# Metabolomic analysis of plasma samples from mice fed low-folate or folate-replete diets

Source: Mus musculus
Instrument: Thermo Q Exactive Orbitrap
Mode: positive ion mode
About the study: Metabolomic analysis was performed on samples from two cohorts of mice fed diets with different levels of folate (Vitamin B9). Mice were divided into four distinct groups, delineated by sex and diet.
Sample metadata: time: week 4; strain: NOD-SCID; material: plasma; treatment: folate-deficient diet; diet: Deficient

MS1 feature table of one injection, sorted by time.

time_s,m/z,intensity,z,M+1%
867,803.289,1.0e5,-,-
870,975.352,8.3e4,-,-
872,910.459,1.1e5,-,-
873,353.207,4.9e4,-,-
876,178.123,4.7e4,-,-
878,975.206,5.0e4,-,-
879,189.135,3.2e5,-,-
879,910.193,6.8e4,-,-
879,195.123,5.1e4,-,-
879,300.928,4.2e4,-,-
880,120.081,4.5e4,-,-
881,616.175,1.5e5,1,37
881,397.915,4.4e4,-,-
883,100.024,4.6e4,-,-
883,122.006,4.2e4,-,-
886,275.091,4.5e4,-,-
886,124.040,4.4e4,-,-
889,158.081,4.4e4,-,-
891,313.983,5.3e4,-,-
892,474.893,4.3e4,-,-
892,237.196,4.3e4,-,-
894,274.057,4.6e4,-,-
895,212.014,7.3e4,-,-
900,121.028,6.0e4,-,-
900,170.118,5.1e4,-,-
905,803.349,1.1e5,-,-
905,167.034,5.7e4,-,-
905,228.232,4.6e4,-,-
906,673.229,3.3e5,1,31
906,396.915,1.7e5,-,-
906,128.071,5.2e4,-,-
906,135.107,4.8e4,-,-
907,391.960,1.3e5,-,-
907,420.332,4.4e4,-,-
907,198.112,4.3e4,-,-
909,931.840,4.9e4,-,-
911,138.055,2.3e5,-,-
911,395.919,4.6e4,-,-
912,140.118,4.7e4,-,-
912,787.602,4.4e4,-,-
